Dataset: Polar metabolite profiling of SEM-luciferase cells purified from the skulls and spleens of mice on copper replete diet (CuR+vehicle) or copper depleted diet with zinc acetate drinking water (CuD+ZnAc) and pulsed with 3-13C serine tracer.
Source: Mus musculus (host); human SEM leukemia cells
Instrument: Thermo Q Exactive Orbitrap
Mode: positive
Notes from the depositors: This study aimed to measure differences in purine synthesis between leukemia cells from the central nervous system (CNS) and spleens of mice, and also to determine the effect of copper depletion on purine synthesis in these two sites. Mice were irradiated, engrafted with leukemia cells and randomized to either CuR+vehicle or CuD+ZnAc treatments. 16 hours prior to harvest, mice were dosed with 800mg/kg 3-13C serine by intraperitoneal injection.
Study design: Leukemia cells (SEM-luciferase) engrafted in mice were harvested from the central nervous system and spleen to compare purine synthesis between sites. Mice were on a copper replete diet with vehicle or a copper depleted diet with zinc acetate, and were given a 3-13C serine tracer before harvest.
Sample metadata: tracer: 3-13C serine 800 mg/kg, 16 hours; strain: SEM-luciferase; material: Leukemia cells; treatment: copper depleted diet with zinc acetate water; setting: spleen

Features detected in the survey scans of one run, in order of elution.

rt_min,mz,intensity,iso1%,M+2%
6.13,542.926,3.0e5,-,-
6.13,116.066,1.9e5,-,-
6.13,290.049,1.1e5,-,-
6.13,710.964,9.7e4,-,-
6.15,424.086,2.1e5,-,-
6.15,464.064,2.1e5,-,-
6.15,334.099,1.3e5,-,-
6.15,389.105,1.0e5,-,-
6.16,327.019,3.0e5,-,-
6.16,297.058,1.7e5,-,-
6.16,158.044,1.6e5,-,-
6.16,786.133,1.5e5,-,-
6.16,429.039,1.3e5,-,-
6.16,206.100,1.2e5,-,-
6.18,303.071,5.5e5,-,-
6.18,485.041,3.3e5,-,-
6.18,410.947,2.9e5,-,-
6.18,363.075,2.7e5,-,-
6.18,184.060,2.6e5,-,-
6.18,559.965,2.5e5,-,-
6.18,345.064,2.4e5,-,-
6.18,357.065,2.2e5,-,-
6.18,323.067,2.0e5,-,-
6.18,375.073,1.7e5,-,-
6.18,401.049,1.7e5,-,-
6.18,233.061,1.7e5,-,-
6.18,189.123,1.4e5,-,-
6.18,129.104,1.4e5,-,-
6.18,194.102,1.3e5,-,-
6.18,612.966,1.3e5,-,-
6.18,229.114,1.3e5,-,-
6.18,486.326,1.2e5,-,-
6.18,142.049,1.2e5,-,-
6.18,196.096,1.1e5,-,-
6.18,120.069,9.7e4,-,-
6.20,442.074,3.4e5,-,-
6.20,160.096,2.8e5,-,-
6.20,342.990,2.6e5,-,-
6.20,190.107,2.6e5,-,-
6.20,187.071,2.5e5,-,-
6.20,462.066,2.4e5,-,-
6.20,120.061,1.1e5,-,-
6.20,431.054,1.1e5,-,-
6.22,70.065,5.7e5,-,-
6.22,814.432,3.3e5,57,-
6.22,752.483,2.4e5,-,-
6.22,489.332,2.1e5,-,-
6.22,251.179,2.1e5,-,-
6.22,217.079,1.8e5,-,-
6.22,778.485,1.6e5,-,-
6.22,680.997,1.6e5,-,-
6.22,263.182,1.5e5,-,-
6.22,127.050,1.5e5,-,-
6.22,129.104,1.4e5,-,-
6.22,215.064,1.3e5,-,-
6.22,172.060,1.2e5,-,-
6.22,199.143,1.1e5,-,-
6.22,162.075,1.0e5,-,-
6.24,326.071,5.2e5,-,-
6.24,183.028,4.9e5,-,-
6.24,379.124,4.8e5,-,-
6.24,367.031,4.1e5,-,-
6.24,103.038,2.6e5,-,-
6.24,229.150,2.5e5,-,-
6.24,185.044,2.4e5,-,-
6.24,460.028,2.1e5,-,-
6.24,157.133,1.8e5,-,-
6.24,554.083,1.6e5,-,-
6.24,129.091,1.5e5,-,-
6.24,173.200,1.4e5,-,-
6.24,112.095,1.4e5,-,-
6.24,190.070,1.2e5,-,-
6.24,476.277,1.2e5,-,-
6.26,547.093,5.6e5,-,-
6.26,142.095,5.5e5,-,-
6.26,144.096,5.0e5,-,-
6.26,141.018,5.0e5,-,-
6.26,480.086,4.8e5,-,-
6.26,113.023,4.5e5,-,-
6.26,256.087,4.0e5,-,-
6.26,147.043,3.6e5,-,-
6.26,810.568,3.5e5,-,-
6.26,119.049,3.2e5,-,-
6.26,260.069,3.1e5,-,-
6.26,173.044,2.9e5,-,-
6.26,267.040,2.9e5,-,-
6.26,207.016,2.8e5,-,-
6.26,155.033,2.7e5,-,-
6.26,129.063,2.6e5,-,-
6.26,426.346,2.6e5,-,-
6.26,216.193,2.0e5,-,-
6.26,533.097,1.9e5,-,-
6.26,750.375,1.8e5,-,-
6.26,85.028,1.7e5,-,-
6.26,179.033,1.7e5,-,-
6.26,288.067,1.6e5,-,-
6.26,472.311,1.6e5,-,-
6.26,336.151,1.6e5,-,-
6.26,556.408,1.3e5,-,-
6.26,256.169,1.2e5,-,-
6.26,156.101,1.1e5,-,-
6.26,335.023,1.1e5,-,-
6.28,123.044,5.8e5,-,-
6.28,173.081,4.3e5,-,-
6.28,437.067,4.2e5,-,-
6.28,788.584,4.2e5,-,-
6.28,171.074,4.2e5,-,-
6.28,461.332,3.3e5,-,-
6.28,410.051,2.6e5,-,-
6.28,450.144,2.1e5,-,-
6.28,569.075,2.1e5,-,-
6.28,167.033,2.0e5,-,-
6.28,197.137,1.9e5,-,-
6.28,271.054,1.7e5,-,-
6.28,194.112,1.7e5,-,-
6.28,135.101,1.7e5,-,-
6.28,709.483,1.6e5,-,-
6.28,256.221,1.5e5,-,-
6.28,193.001,1.5e5,-,-
6.28,371.039,1.5e5,-,-
6.28,483.379,1.3e5,-,-
6.28,163.132,1.3e5,-,-
6.30,263.057,4.5e5,-,-
6.30,499.037,3.5e5,-,-
6.30,577.061,1.8e5,-,-
6.30,349.060,1.7e5,-,-
6.30,162.008,1.7e5,-,-
6.30,199.059,1.3e5,-,-
6.30,571.053,1.3e5,-,-
6.32,149.044,3.4e5,-,-
6.32,438.196,3.3e5,-,-
6.32,389.012,2.7e5,-,-
6.32,201.050,2.5e5,-,-
6.32,118.065,2.5e5,-,-
6.32,247.160,2.3e5,-,-
6.32,453.148,2.2e5,-,-
6.32,192.117,2.0e5,-,-
6.32,150.997,2.0e5,-,-
6.32,296.086,1.8e5,-,-
6.32,300.057,1.8e5,-,-
6.32,192.099,1.7e5,-,-
6.32,343.243,1.3e5,-,-
6.32,289.239,1.1e5,-,-
6.34,318.066,1.4e5,-,-
6.34,219.054,1.3e5,-,-
6.34,366.281,1.3e5,-,-
6.34,439.357,1.2e5,-,-
6.36,122.071,3.2e5,-,-
6.36,156.149,2.8e5,-,-
6.36,247.087,2.7e5,-,-
6.36,813.652,1.8e5,-,-
6.36,207.122,1.5e5,-,-
6.36,308.032,1.5e5,-,-
6.36,350.289,1.4e5,-,-
6.36,159.076,1.3e5,-,-
6.36,214.089,1.3e5,-,-
6.36,305.130,9.9e4,-,-
6.38,97.076,3.1e5,-,-
6.38,162.103,2.3e5,-,-
6.38,283.069,1.2e5,-,-
6.38,124.039,1.1e5,-,-
6.39,380.129,4.3e5,-,-
6.39,138.076,2.7e5,-,-
6.39,242.207,1.3e5,-,-
6.39,96.080,1.1e5,-,-
6.41,171.076,4.9e5,-,-
6.41,146.081,4.3e5,-,-
6.41,498.053,1.4e5,-,-
6.41,215.172,1.2e5,-,-
6.43,274.095,2.8e5,-,-
6.43,650.434,1.4e5,-,-
6.43,147.076,1.3e5,-,-
6.43,142.086,1.2e5,-,-
6.43,420.296,9.6e4,-,-
6.45,236.993,3.0e5,-,-
6.45,273.246,2.4e5,-,-
6.45,369.022,1.3e5,-,-
6.45,324.203,1.2e5,-,-
6.47,428.359,6.0e5,-,-
6.47,160.133,4.1e5,-,-
6.47,175.147,1.7e5,-,-
6.47,356.151,1.5e5,-,-
6.47,512.382,1.5e5,-,-
6.47,735.540,1.4e5,-,-
6.47,449.312,1.4e5,-,-
6.47,368.080,1.4e5,-,-
6.47,750.526,1.4e5,-,-
6.47,165.050,1.1e5,-,-
6.47,174.076,1.1e5,-,-
6.49,329.034,2.8e5,-,-
6.49,98.071,2.7e5,-,-
6.49,255.002,2.1e5,-,-
6.49,789.588,1.8e5,-,-
6.49,432.362,1.5e5,-,-
6.49,242.059,1.5e5,-,-
6.49,287.243,1.1e5,-,-
6.51,162.119,4.1e5,-,-
6.51,347.042,2.0e5,-,-
6.53,73.076,5.7e5,-,-
6.53,112.086,5.1e5,-,-
6.53,164.116,3.1e5,-,-
6.53,316.050,2.5e5,-,-
6.53,342.087,2.2e5,-,-
6.53,162.118,2.1e5,-,-
6.53,150.075,2.0e5,-,-
6.53,163.109,1.8e5,-,-
6.53,210.111,1.2e5,-,-
6.53,228.119,1.2e5,-,-
6.53,483.380,1.1e5,-,-
6.55,302.232,4.1e5,-,-
6.55,456.891,2.6e5,-,-
6.55,294.106,1.7e5,-,-
6.55,709.483,1.6e5,-,-
6.55,142.122,1.5e5,-,-
6.55,632.936,1.3e5,-,-
6.55,129.065,1.1e5,-,-
6.55,261.061,1.1e5,-,-
6.55,378.150,1.0e5,-,-
6.55,214.142,1.0e5,-,-
6.57,294.072,5.6e5,-,-
6.57,152.047,2.8e5,-,-
6.57,370.149,1.9e5,-,-
6.57,144.101,1.8e5,-,-
6.57,368.297,1.8e5,-,-
6.57,429.363,1.7e5,-,-
6.57,128.953,1.5e5,-,-
6.57,156.101,1.5e5,-,-
6.57,250.172,1.4e5,-,-
6.57,126.054,1.3e5,-,-
6.57,247.082,1.3e5,-,-
6.57,118.090,1.2e5,-,-
6.57,156.987,1.2e5,-,-
6.59,385.109,2.6e5,-,-
6.59,257.021,1.5e5,-,-
6.59,401.026,1.3e5,-,-
6.59,343.243,1.2e5,-,-
6.59,127.050,8.8e4,-,-
6.61,244.073,1.7e5,-,-
6.61,199.143,1.3e5,-,-
6.61,163.132,1.2e5,-,-
6.63,746.572,2.3e5,-,-
6.63,223.097,1.2e5,-,-
6.63,295.142,1.1e5,-,-
6.63,473.235,1.1e5,-,-
6.64,73.076,5.5e5,-,-
6.64,708.482,3.2e5,-,-
6.64,174.997,2.9e5,-,-
6.64,300.190,2.7e5,-,-
6.64,444.283,2.6e5,-,-
6.64,597.937,2.2e5,-,-
6.64,441.921,1.6e5,-,-
6.64,277.031,1.5e5,-,-
6.64,242.170,1.4e5,-,-
6.64,86.060,1.4e5,-,-
6.64,213.121,1.2e5,-,-
6.64,736.510,1.2e5,-,-
6.64,312.264,1.1e5,-,-
6.66,443.279,3.2e5,-,-
6.66,344.212,2.9e5,-,-
6.66,435.194,2.6e5,-,-
6.66,428.059,1.9e5,-,-
6.66,151.029,1.6e5,-,-
6.66,247.123,1.1e5,-,-
6.66,118.081,1.1e5,-,-
6.66,234.144,1.1e5,-,-
6.68,329.047,1.8e5,-,-
6.68,380.099,1.5e5,-,-
6.68,186.148,1.4e5,-,-
6.68,115.050,9.7e4,-,-
6.70,191.102,5.2e5,-,-
6.70,385.055,4.0e5,-,-
6.70,345.065,3.4e5,-,-
6.70,198.148,3.2e5,-,-
6.70,429.264,2.8e5,-,-
6.70,71.939,1.7e5,-,-
6.70,159.148,1.7e5,-,-
6.70,101.107,1.7e5,-,-
6.70,449.311,1.3e5,-,-
6.70,123.040,1.3e5,-,-
6.70,109.101,1.3e5,-,-
6.70,356.151,1.3e5,-,-
6.70,299.150,1.1e5,-,-
6.70,153.090,9.9e4,-,-
6.70,845.410,9.9e4,-,-
6.70,140.034,9.3e4,-,-
6.72,85.076,2.4e5,-,-
6.72,273.050,1.4e5,-,-
6.72,289.239,1.4e5,-,-
6.72,131.085,1.2e5,-,-
6.72,200.127,1.1e5,-,-
6.72,225.045,1.1e5,-,-
6.72,217.068,1.1e5,-,-
6.74,457.294,1.5e5,-,-
6.76,166.052,4.5e5,-,-
6.76,227.172,1.1e5,-,-
6.76,342.990,1.0e5,-,-
6.78,164.066,2.0e5,-,-
6.80,214.069,5.0e5,-,-
6.80,442.338,2.4e5,-,-
6.80,192.040,2.3e5,-,-
6.80,426.101,1.3e5,-,-
6.80,269.203,1.3e5,-,-
6.80,393.083,1.2e5,-,-
6.80,130.122,1.2e5,-,-
6.80,124.039,1.1e5,-,-
6.80,288.218,1.1e5,-,-
6.80,140.070,1.1e5,-,-
6.80,483.379,1.0e5,-,-
6.80,118.090,1.0e5,-,-
6.80,154.043,9.7e4,-,-
6.82,431.359,4.7e5,-,-
6.82,687.949,3.1e5,-,-
6.82,185.055,2.3e5,-,-
6.82,365.089,2.3e5,-,-
6.82,396.177,2.2e5,-,-
6.82,218.984,1.9e5,-,-
6.82,255.201,1.7e5,-,-
6.82,810.102,1.7e5,-,-
6.82,187.071,1.4e5,-,-
6.82,203.061,1.4e5,-,-
6.82,191.142,9.9e4,-,-
6.84,156.080,1.5e5,-,-
6.84,334.026,1.5e5,-,-
6.84,167.044,1.4e5,-,-
6.84,96.080,1.3e5,-,-
6.84,709.931,1.2e5,-,-
6.86,182.164,4.4e5,-,-
6.86,228.119,1.4e5,-,-
6.86,142.086,1.2e5,-,-
6.88,293.004,4.2e5,-,-
6.88,211.017,2.6e5,-,-
6.88,329.952,1.4e5,-,-
6.88,813.653,1.4e5,-,-
6.88,134.018,1.3e5,-,-
6.90,483.023,4.9e5,-,-
6.90,224.974,3.0e5,-,-
6.90,298.991,2.3e5,-,-
6.90,289.037,1.5e5,-,-
6.90,796.510,1.3e5,-,-
6.90,193.047,1.3e5,-,-
6.90,207.122,1.2e5,-,-
6.90,439.356,1.1e5,-,-
6.90,129.065,1.0e5,-,-
6.91,319.995,1.2e5,-,-
6.91,845.411,1.0e5,-,-
6.93,269.032,3.9e5,-,-
6.93,300.990,1.6e5,-,-
6.93,631.952,1.6e5,-,-
6.93,333.286,1.3e5,-,-
6.93,198.112,1.0e5,-,-
6.93,118.090,9.9e4,-,-
6.95,171.039,1.0e5,-,-
6.97,296.994,4.3e5,-,-
6.97,413.371,2.3e5,-,-
6.97,228.228,1.4e5,-,-
6.97,109.101,1.1e5,-,-
6.97,814.432,1.1e5,-,-
6.97,178.158,1.0e5,-,-
6.97,290.231,8.5e4,-,-
6.99,271.035,3.9e5,-,-
6.99,304.990,3.8e5,-,-
6.99,210.195,2.0e5,-,-
6.99,366.958,1.9e5,-,-
6.99,165.113,1.8e5,-,-
6.99,85.076,1.8e5,-,-
6.99,214.226,1.7e5,-,-
6.99,321.995,1.7e5,-,-
6.99,156.138,1.5e5,-,-
6.99,386.143,1.3e5,-,-
6.99,454.093,1.3e5,-,-
6.99,172.115,1.1e5,-,-
6.99,180.086,1.1e5,-,-
6.99,147.091,1.1e5,-,-
6.99,152.034,1.0e5,-,-
7.01,101.071,5.8e5,-,-
7.01,140.081,4.4e5,-,-
7.01,382.059,4.2e5,-,-
7.01,97.076,3.8e5,-,-
7.01,518.223,3.4e5,-,-
7.01,359.023,3.3e5,-,-
7.01,251.982,3.2e5,-,-
7.01,125.070,3.0e5,-,-
7.01,326.075,2.9e5,-,-
7.01,249.054,2.5e5,-,-
7.01,152.070,2.3e5,-,-
7.01,231.045,2.3e5,-,-
7.01,151.096,2.1e5,-,-
7.01,321.079,2.0e5,-,-
7.01,125.082,1.9e5,-,-
7.01,166.097,1.7e5,-,-
7.01,505.005,1.6e5,-,-
7.01,400.067,1.6e5,-,-
7.01,292.104,1.6e5,-,-
7.01,315.068,1.5e5,-,-
7.01,196.981,1.5e5,-,-
7.01,115.050,1.4e5,-,-
7.01,113.023,1.4e5,-,-
7.01,294.044,1.1e5,-,-
7.01,267.188,1.1e5,-,-
7.01,260.178,1.1e5,-,-
